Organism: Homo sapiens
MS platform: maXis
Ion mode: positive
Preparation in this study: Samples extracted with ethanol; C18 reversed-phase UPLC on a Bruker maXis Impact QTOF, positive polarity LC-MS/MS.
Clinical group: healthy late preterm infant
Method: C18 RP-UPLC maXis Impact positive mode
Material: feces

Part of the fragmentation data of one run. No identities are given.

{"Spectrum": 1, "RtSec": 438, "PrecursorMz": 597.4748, "mz_array": [133.090,89.063,177.117,595.399,85.104,221.144,134.094,71.089,113.136,99.120,127.152,381.108,415.266,362.246,117.094,111.121,318.217], "intensity_array": [1000,685,380,162,133,68,64,60,59,54,53,46,44,44,42,42,41]}

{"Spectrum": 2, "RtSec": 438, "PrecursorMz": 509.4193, "mz_array": [133.090,89.063,177.118,507.343,85.104,327.212,134.093,71.089,239.156,283.185,111.120,127.154,333.198,274.190], "intensity_array": [1000,652,412,401,171,107,91,77,68,67,54,51,47,46]}

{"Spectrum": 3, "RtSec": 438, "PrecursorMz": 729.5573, "mz_array": [133.090,177.117,89.063,221.145,117.095,85.104,113.136,183.216,127.152,134.093,87.047,315.299,271.272,99.120,131.074,729.562,175.101], "intensity_array": [1000,472,462,111,97,82,77,74,69,68,57,57,56,54,51,43,42]}

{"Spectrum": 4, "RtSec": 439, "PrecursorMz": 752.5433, "mz_array": [751.540,752.544], "intensity_array": [1000,384]}

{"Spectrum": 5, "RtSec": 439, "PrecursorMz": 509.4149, "mz_array": [133.089,89.062,177.116,85.104,507.338,71.088,134.092,327.207,283.179,274.185,333.195,111.118,296.199,289.167,99.119,113.135], "intensity_array": [1000,945,362,248,227,163,84,80,69,69,62,57,51,49,48,48]}

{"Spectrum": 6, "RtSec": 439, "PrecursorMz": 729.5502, "mz_array": [133.089,177.116,89.062,85.104,221.143,183.216,315.296,127.150,87.047,117.093,113.134,134.093,131.072,271.269,99.119,729.551,175.100,178.118], "intensity_array": [1000,542,530,131,116,95,90,81,75,75,75,71,68,65,53,51,50,49]}

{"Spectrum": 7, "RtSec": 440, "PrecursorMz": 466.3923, "mz_array": [133.089,89.062,294.320,177.116,85.103,283.182,71.088,295.326,239.153,134.092,333.196,463.311,296.196,117.094,377.224,223.005,99.119,289.168], "intensity_array": [1000,918,354,347,244,215,146,115,104,95,95,79,76,61,57,56,53,52]}

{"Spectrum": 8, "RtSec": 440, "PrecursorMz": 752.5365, "mz_array": [751.533,752.537], "intensity_array": [1000,379]}

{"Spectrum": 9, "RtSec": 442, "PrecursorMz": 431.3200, "mz_array": [429.327,428.282,428.783,89.062,133.088], "intensity_array": [1000,119,87,51,41]}

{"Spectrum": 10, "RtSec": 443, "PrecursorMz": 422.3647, "mz_array": [89.062,133.088,85.104,239.152,177.115,71.088,274.187,195.125,333.192,134.093,97.103,151.098,90.065,180.994,113.133,107.071,127.152,72.090], "intensity_array": [1000,870,388,261,164,154,106,86,58,58,55,54,50,50,49,46,43,42]}

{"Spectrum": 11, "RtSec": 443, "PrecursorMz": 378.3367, "mz_array": [89.062,133.088,85.104,195.127,71.088,177.116,196.132,90.066,99.120,151.101,134.092,107.072,97.102,230.151,111.118], "intensity_array": [1000,809,553,533,196,148,128,113,92,90,80,60,56,51,40]}

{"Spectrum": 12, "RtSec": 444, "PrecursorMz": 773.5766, "mz_array": [133.088,89.062,177.115,183.214,85.103,221.142,117.093,87.046,134.093,113.135,127.150,227.242,315.297,175.099,271.268,99.119,71.088,773.577], "intensity_array": [1000,582,457,145,118,109,108,93,85,83,79,72,72,69,66,60,55,54]}

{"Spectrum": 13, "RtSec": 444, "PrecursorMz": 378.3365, "mz_array": [89.062,133.088,85.104,195.126,71.088,151.099,177.116,134.091,127.152,99.120,111.119,196.129,230.156,107.072], "intensity_array": [1000,610,426,419,219,187,129,79,64,54,51,49,48,41]}

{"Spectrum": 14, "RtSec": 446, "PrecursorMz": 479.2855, "mz_array": [219.009,137.002,191.014,237.020,200.998,220.012,293.084,275.073,349.148,133.088,193.065,89.062], "intensity_array": [1000,445,161,107,102,91,85,70,67,54,49,47]}

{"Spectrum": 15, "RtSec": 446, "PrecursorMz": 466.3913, "mz_array": [133.088,89.062,85.104,177.116,318.211,283.179,71.089,195.126,90.066,239.151,318.711,134.092,99.118,107.072,183.213,113.137,178.119,296.200], "intensity_array": [1000,984,276,266,223,165,125,83,77,74,65,63,46,45,45,44,41,40]}

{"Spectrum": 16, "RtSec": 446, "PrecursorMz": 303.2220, "mz_array": [89.025,71.015,145.089,99.011], "intensity_array": [1000,278,227,59]}

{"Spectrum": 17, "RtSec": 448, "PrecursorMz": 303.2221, "mz_array": [89.026,71.015,145.088,99.011], "intensity_array": [1000,281,204,47]}

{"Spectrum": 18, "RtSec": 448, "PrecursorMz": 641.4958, "mz_array": [133.088,89.062,177.115,325.205,183.215,337.112,85.103,117.093,113.135,134.092,87.046,221.141,127.151,99.119,71.088,340.227,459.288,428.281], "intensity_array": [1000,612,418,155,134,122,118,82,74,71,67,66,59,57,55,49,47,46]}

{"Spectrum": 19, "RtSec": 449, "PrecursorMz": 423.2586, "mz_array": [180.993,152.998,162.982,199.004,134.987,181.996,237.057], "intensity_array": [1000,442,344,153,117,45,45]}

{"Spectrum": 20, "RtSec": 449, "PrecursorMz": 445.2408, "mz_array": [443.343,445.241,389.177,315.103,179.071,259.039,333.113], "intensity_array": [1000,264,118,89,77,75,54]}

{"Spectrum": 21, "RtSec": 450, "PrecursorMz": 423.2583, "mz_array": [180.993,152.998,162.982,199.004,134.987,181.997,237.057], "intensity_array": [1000,474,362,159,123,43,42]}

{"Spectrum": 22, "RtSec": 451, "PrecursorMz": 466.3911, "mz_array": [180.993,89.062,133.088,252.171,177.116,85.103,162.982,199.004,152.998,283.180,71.088,237.054,161.069,195.127,239.153,99.120,134.091,311.131], "intensity_array": [1000,800,744,347,269,216,199,194,170,122,120,112,95,60,58,46,45,44]}

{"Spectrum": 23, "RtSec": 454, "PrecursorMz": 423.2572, "mz_array": [180.992,152.997,162.982,199.003,134.986,89.062,181.996,237.055,133.088], "intensity_array": [1000,516,389,177,116,56,46,42,42]}

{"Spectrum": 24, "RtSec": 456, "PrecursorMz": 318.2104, "mz_array": [318.211,149.062,150.065,251.085,207.058,105.035,277.100,233.073,163.032,181.040,161.068,106.039,183.080,205.095,296.201,227.108,148.058,225.066], "intensity_array": [1000,624,460,460,373,346,332,265,223,185,182,152,129,118,108,107,83,81]}

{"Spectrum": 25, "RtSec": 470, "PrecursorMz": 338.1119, "mz_array": [338.111,98.974,177.007,95.087,158.998,134.995,133.105,116.986,105.071,105.035], "intensity_array": [1000,349,284,231,201,193,169,131,125,123]}

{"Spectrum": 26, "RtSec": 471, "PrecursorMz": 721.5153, "mz_array": [721.516,719.438,184.077,719.491,133.087,718.482,718.414,177.115,337.107], "intensity_array": [1000,25,19,17,12,12,12,9,8]}

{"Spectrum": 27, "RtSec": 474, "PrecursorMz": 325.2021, "mz_array": [186.224,325.203,184.210,187.228,137.002,95.087], "intensity_array": [1000,556,145,72,51,45]}

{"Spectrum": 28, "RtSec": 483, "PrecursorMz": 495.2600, "mz_array": [495.262,493.333,439.197,440.204,383.137], "intensity_array": [1000,949,295,68,59]}

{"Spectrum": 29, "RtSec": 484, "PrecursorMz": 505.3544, "mz_array": [505.355,502.387,503.381,503.345,127.038,101.060,337.164,377.198,156.079,161.098,119.085,285.070], "intensity_array": [1000,143,56,39,17,17,15,13,12,7,7,7]}

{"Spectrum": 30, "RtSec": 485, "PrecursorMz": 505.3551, "mz_array": [505.355,502.383,503.388,503.345,501.381], "intensity_array": [1000,456,156,57,29]}

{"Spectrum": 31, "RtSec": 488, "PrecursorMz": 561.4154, "mz_array": [559.421,559.379,117.092,175.134,233.180,157.124,87.046,325.200,261.110,115.074,558.357,108.087,558.408,163.077,99.082,341.311,262.152,283.263], "intensity_array": [1000,857,253,220,139,123,122,103,94,87,82,78,71,62,60,58,56,53]}

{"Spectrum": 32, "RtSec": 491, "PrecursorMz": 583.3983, "mz_array": [583.399,580.387,581.403,389.257,563.388,233.179,323.075,295.085,580.882,117.092,581.301,580.433,331.202,89.059,505.344,97.104,99.081,277.077], "intensity_array": [1000,34,28,18,14,13,13,13,12,12,11,11,10,10,10,9,9,8]}

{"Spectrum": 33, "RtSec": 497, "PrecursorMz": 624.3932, "mz_array": [622.034,262.997,540.009,180.991,477.992], "intensity_array": [1000,101,96,47,42]}

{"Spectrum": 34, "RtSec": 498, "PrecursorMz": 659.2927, "mz_array": [659.292,657.460,639.313,583.255,133.087,657.389,582.259,581.243,657.346,637.324,601.334,526.190], "intensity_array": [1000,155,27,17,17,14,9,9,8,7,7,7]}

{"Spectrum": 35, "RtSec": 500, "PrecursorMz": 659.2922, "mz_array": [659.294,657.461,639.314,583.250,656.486,656.447,657.548,133.104], "intensity_array": [1000,217,37,27,24,22,16,15]}

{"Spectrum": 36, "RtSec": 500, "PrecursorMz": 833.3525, "mz_array": [833.351,357.072,356.072,831.572,829.557,830.535,355.072,831.498,358.072,133.088,147.047,184.079,89.061,149.061,227.132,286.013,285.013,131.072], "intensity_array": [1000,95,48,31,26,26,25,25,24,21,17,16,14,12,9,9,8,8]}

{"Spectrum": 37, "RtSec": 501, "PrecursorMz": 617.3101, "mz_array": [617.311,315.098,269.138,561.246,259.035,540.010,179.068,389.172,331.093,543.236,614.432,615.443,167.070,333.107,515.242,487.177,275.031,558.023], "intensity_array": [1000,283,200,126,108,98,98,95,76,66,65,65,60,48,46,44,44,33]}

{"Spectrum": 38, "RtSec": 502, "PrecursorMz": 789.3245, "mz_array": [789.324,184.075,357.069,356.073,355.071,787.505,785.511,358.070,133.087,786.534,445.234,337.104,285.012,147.047,185.075,89.062,163.080,286.013], "intensity_array": [1000,106,92,55,37,26,25,20,18,18,17,15,13,13,12,11,9,9]}

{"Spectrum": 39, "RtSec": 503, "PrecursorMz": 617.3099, "mz_array": [617.311,315.099,269.138,540.008,259.035,179.069,389.173,561.248,331.093,275.031,477.990,543.237,613.925,614.437,333.109,515.237,177.031,615.438], "intensity_array": [1000,280,264,158,132,128,124,122,83,83,70,68,64,56,55,51,48,48]}

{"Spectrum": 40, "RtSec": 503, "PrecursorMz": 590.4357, "mz_array": [587.416,588.420,117.092,175.134,180.991,209.058,87.046,397.226,108.087,157.124,155.070,411.370,379.211,533.250,99.009,265.121,137.104,99.082], "intensity_array": [1000,427,193,131,120,109,94,93,84,79,70,64,59,49,48,48,46,45]}

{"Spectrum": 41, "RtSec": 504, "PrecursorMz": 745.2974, "mz_array": [745.297,357.070,358.068,356.075,184.074,743.432,742.496,743.510,133.086,308.297,355.075,741.525,310.315,191.072,147.049,337.113,365.146,445.236], "intensity_array": [1000,76,38,35,33,31,28,25,22,21,20,15,15,12,11,11,11,10]}

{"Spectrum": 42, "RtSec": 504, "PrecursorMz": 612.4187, "mz_array": [612.420,315.099,180.990,269.138,389.176,609.338,259.036,179.069,609.413,175.136,155.071,283.269,561.243,610.343,333.109,275.031,543.235,331.092], "intensity_array": [1000,95,90,85,51,45,44,42,37,31,28,26,26,24,24,24,23,21]}

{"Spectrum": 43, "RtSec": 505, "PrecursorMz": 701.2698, "mz_array": [701.271,357.069,699.467,184.070,264.268,698.471,683.348,659.298,625.354,355.079,356.074,117.092,337.104,287.008,358.073,627.281,365.139,89.062], "intensity_array": [1000,39,32,22,19,18,17,15,14,14,14,12,11,11,10,9,8,8]}

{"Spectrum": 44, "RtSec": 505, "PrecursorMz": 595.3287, "mz_array": [180.991,99.008,162.980,155.072,199.002,152.996,409.126,89.025,353.064,117.019,173.082,237.052,278.989,593.401,177.114,145.085,297.002,262.999], "intensity_array": [1000,278,203,200,154,143,134,104,87,80,80,77,67,61,61,53,51,47]}

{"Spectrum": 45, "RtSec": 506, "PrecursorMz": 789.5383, "mz_array": [789.539,184.074,309.279,310.286,551.326,475.322,311.288,133.087,445.234,786.593,337.108,787.533,552.324,365.137,476.332,446.240,787.603,787.482], "intensity_array": [1000,50,40,34,20,13,12,12,12,10,10,10,8,7,6,6,6,6]}

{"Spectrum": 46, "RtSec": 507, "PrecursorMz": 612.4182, "mz_array": [612.418,609.407,117.091,259.036,356.073,175.136,389.173,610.351,317.173,315.093,561.247,269.139,357.067,389.249,180.991,505.335,115.075,447.296], "intensity_array": [1000,49,43,35,32,32,26,25,25,24,22,22,21,21,19,18,18,17]}

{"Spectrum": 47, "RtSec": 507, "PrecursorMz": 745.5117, "mz_array": [745.512,310.285,309.277,311.289,743.509,184.075,308.294], "intensity_array": [1000,25,16,12,9,8,5]}

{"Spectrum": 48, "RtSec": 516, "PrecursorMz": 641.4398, "mz_array": [641.439,325.200,337.104,389.252,117.091,505.337,175.132,297.280,563.381,447.294,305.161,639.436,326.204,283.264,638.437,233.174,157.121,621.414], "intensity_array": [1000,54,35,25,23,21,20,20,17,16,14,14,13,11,11,11,10,9]}

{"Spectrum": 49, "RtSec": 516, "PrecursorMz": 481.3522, "mz_array": [481.353,478.340,125.096,479.341,107.086,189.112,95.084], "intensity_array": [1000,39,33,31,29,27,23]}

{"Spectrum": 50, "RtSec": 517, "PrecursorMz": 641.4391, "mz_array": [641.439,325.199,337.106,447.292,175.135,389.254,233.175,117.091,186.122,639.443,621.425,505.336,563.374,305.160,338.111,326.204,115.075,313.198], "intensity_array": [1000,50,28,19,19,18,17,16,15,12,12,12,12,12,10,10,10,10]}

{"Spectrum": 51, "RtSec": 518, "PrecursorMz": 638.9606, "mz_array": [325.198,337.107,117.092,175.134,447.294,389.253,621.417,326.202,505.338,157.105,563.382,283.261,635.487,313.201,233.175,636.422,637.432,99.080], "intensity_array": [1000,848,838,521,448,292,287,245,244,229,209,208,194,178,172,169,167,166]}

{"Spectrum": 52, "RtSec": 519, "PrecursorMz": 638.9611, "mz_array": [325.200,337.107,175.133,117.090,447.298,389.249,115.073,563.383,233.176,621.420,637.443,505.342,199.136,326.204,636.419,157.121,133.086,448.301], "intensity_array": [1000,501,474,386,334,325,284,242,227,226,214,191,178,168,161,157,156,153]}

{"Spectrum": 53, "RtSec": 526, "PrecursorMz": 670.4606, "mz_array": [670.463,667.516,668.522,325.201,117.091,505.340,365.136,326.205,650.616,233.178,175.134,447.293,389.253,563.383,667.391,186.123,280.266,366.142], "intensity_array": [1000,120,60,45,36,32,25,18,18,18,17,16,15,15,14,13,13,11]}

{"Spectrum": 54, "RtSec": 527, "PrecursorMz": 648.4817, "mz_array": [337.107,338.110,117.092,175.135,108.086,264.272,645.494,87.045], "intensity_array": [1000,135,129,80,60,55,54,51]}

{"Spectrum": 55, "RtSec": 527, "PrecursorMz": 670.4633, "mz_array": [670.464,667.517,117.092,365.139,175.135,505.342,389.253,447.296,621.424,668.520,331.213,667.448,563.382,325.204,157.103,233.175,429.285,668.468], "intensity_array": [1000,47,41,29,28,27,25,18,18,17,15,14,13,13,11,11,9,9]}

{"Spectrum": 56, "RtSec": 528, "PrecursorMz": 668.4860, "mz_array": [117.093,389.254,175.135,365.137,447.299,665.497,186.127,325.201,665.433,563.385,233.176,157.104,666.438,505.335,313.204,621.427,666.498,115.077], "intensity_array": [1000,862,816,678,656,653,614,570,567,558,525,462,432,390,388,383,380,368]}

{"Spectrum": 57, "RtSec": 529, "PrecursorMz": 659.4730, "mz_array": [117.092,389.257,175.135,447.298,505.341,563.384,621.424,233.176,331.213,657.495,313.203,157.104,564.385,157.123,115.076,371.245,255.159,390.259], "intensity_array": [1000,770,735,674,556,478,401,333,280,277,237,211,192,189,180,175,171,164]}

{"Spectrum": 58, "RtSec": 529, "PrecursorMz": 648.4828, "mz_array": [337.108,117.092,175.134,108.087,157.124,338.111,87.047,115.077,645.496,99.082,278.994,137.107,233.177,166.131], "intensity_array": [1000,207,184,167,130,124,106,90,90,90,73,66,61,41]}

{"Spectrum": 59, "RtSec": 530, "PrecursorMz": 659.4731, "mz_array": [117.092,447.297,175.134,389.256,505.341,563.382,233.176,621.426,313.201,157.104,331.214,657.493,115.077,506.340,448.304,564.390,99.082,157.125], "intensity_array": [1000,669,612,588,484,427,359,315,308,262,260,237,224,208,172,166,162,153]}

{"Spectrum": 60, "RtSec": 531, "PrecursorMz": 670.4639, "mz_array": [670.464,407.209,447.299,117.092,505.342,389.255,175.136,365.141,157.105,667.518,563.385,621.427,233.176,617.312,331.213,325.201,667.463,278.993], "intensity_array": [1000,40,29,26,25,24,17,17,17,15,14,13,12,12,12,11,11,10]}

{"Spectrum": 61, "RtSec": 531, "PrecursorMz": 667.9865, "mz_array": [117.092,389.256,175.134,447.295,505.342,563.385,365.138,665.500,621.423,115.077,313.204,233.178,278.996,407.210,186.127,331.213,255.157,664.469], "intensity_array": [1000,756,725,718,650,556,517,492,486,450,372,340,299,280,252,251,245,243]}

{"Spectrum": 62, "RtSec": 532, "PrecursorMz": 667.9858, "mz_array": [117.092,175.133,407.209,447.294,505.337,665.498,389.255,365.139,563.380,331.211,233.177,115.078,278.994,621.422,186.126,506.341,157.107,313.198], "intensity_array": [1000,642,619,579,532,527,467,462,455,352,313,310,300,279,238,217,215,203]}

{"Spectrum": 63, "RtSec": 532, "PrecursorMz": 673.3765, "mz_array": [670.463,670.965,671.466,673.374,407.208,669.957], "intensity_array": [1000,745,309,239,121,70]}

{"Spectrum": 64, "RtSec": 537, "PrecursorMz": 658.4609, "mz_array": [655.437,115.075,655.941,656.436,387.238,305.156,445.278,503.323,311.183,173.117,185.119,231.162,505.338,323.074,619.409,329.192,446.285,277.070], "intensity_array": [1000,865,465,428,328,240,187,170,147,134,131,123,119,119,116,116,108,107]}

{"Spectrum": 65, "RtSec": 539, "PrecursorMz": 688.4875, "mz_array": [117.092,175.133,447.294,389.252,505.334,157.122,563.376,233.174,621.415,313.199,448.298,479.261,371.239,497.270,99.081,115.075,186.124,679.457], "intensity_array": [1000,878,543,487,452,372,361,351,268,248,237,210,205,196,193,188,176,175]}

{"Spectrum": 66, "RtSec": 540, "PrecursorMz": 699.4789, "mz_array": [699.478,184.073,117.091,447.291,175.133,505.336,563.376,389.252,233.175,679.459,186.126,621.419,313.197,371.242,331.209,311.297,157.123,697.479], "intensity_array": [1000,123,45,30,29,23,22,21,17,16,15,15,14,12,11,11,11,10]}

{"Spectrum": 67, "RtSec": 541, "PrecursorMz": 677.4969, "mz_array": [365.136,337.104,117.091,108.086,175.133,157.122,366.140,87.046,115.076,233.175,137.107,99.080,338.106,675.452,166.128,176.138], "intensity_array": [1000,488,462,330,274,185,165,165,135,119,118,104,68,61,61,51]}

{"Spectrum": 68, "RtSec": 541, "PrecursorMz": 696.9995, "mz_array": [117.091,175.132,447.292,505.332,389.251,563.379,695.471,621.422,186.124,679.463,233.175,157.103,371.239,506.338,331.209,693.458,311.293,99.081], "intensity_array": [1000,981,810,780,620,611,584,562,537,478,425,417,281,274,269,252,248,219]}

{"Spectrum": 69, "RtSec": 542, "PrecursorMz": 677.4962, "mz_array": [365.136,337.104,117.091,108.086,175.133,87.045,157.123,366.140,115.076,99.081,233.175,137.107,338.109,79.066,675.466,166.126,309.227], "intensity_array": [1000,486,482,426,293,289,245,216,204,201,168,106,80,64,57,48,41]}

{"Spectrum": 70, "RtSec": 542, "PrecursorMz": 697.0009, "mz_array": [117.091,447.292,389.254,693.460,175.133,505.333,695.469,563.375,621.418,694.462,233.173,157.102,186.123,679.454,331.208,313.199,215.145,448.292], "intensity_array": [1000,919,822,782,780,747,725,621,566,511,508,493,431,428,368,342,329,266]}

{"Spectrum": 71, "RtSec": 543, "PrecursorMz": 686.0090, "mz_array": [117.091,175.133,447.292,389.251,505.335,621.419,563.375,115.075,233.174,679.462,331.208,157.104,313.199,157.121,186.124,255.157,371.239,108.087], "intensity_array": [1000,918,820,712,657,479,477,414,375,336,330,297,263,211,196,179,178,162]}

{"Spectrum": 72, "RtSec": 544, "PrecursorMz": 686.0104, "mz_array": [117.091,447.295,389.251,175.132,115.076,505.336,563.376,621.419,679.460,233.175,157.104,157.121,331.210,313.197,371.239,445.277,387.236,448.295], "intensity_array": [1000,908,862,849,829,664,576,529,430,420,293,290,266,259,251,236,219,209]}

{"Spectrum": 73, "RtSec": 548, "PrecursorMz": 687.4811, "mz_array": [115.076,684.451,684.958,685.465,445.277,387.237,117.090,311.180,329.193,503.320,97.065,185.115,116.079,447.294,561.363,369.228,157.123,389.252], "intensity_array": [1000,980,507,445,274,252,204,175,173,140,127,121,117,115,114,112,107,106]}

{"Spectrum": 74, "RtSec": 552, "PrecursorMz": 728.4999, "mz_array": [728.500,725.489,725.831,724.969,447.292,726.166,563.374,389.252,621.420,117.092,505.337,175.133,184.073,186.125,726.491,331.211,233.175,157.105], "intensity_array": [1000,63,45,44,40,40,34,33,28,27,26,23,22,21,18,18,17,15]}
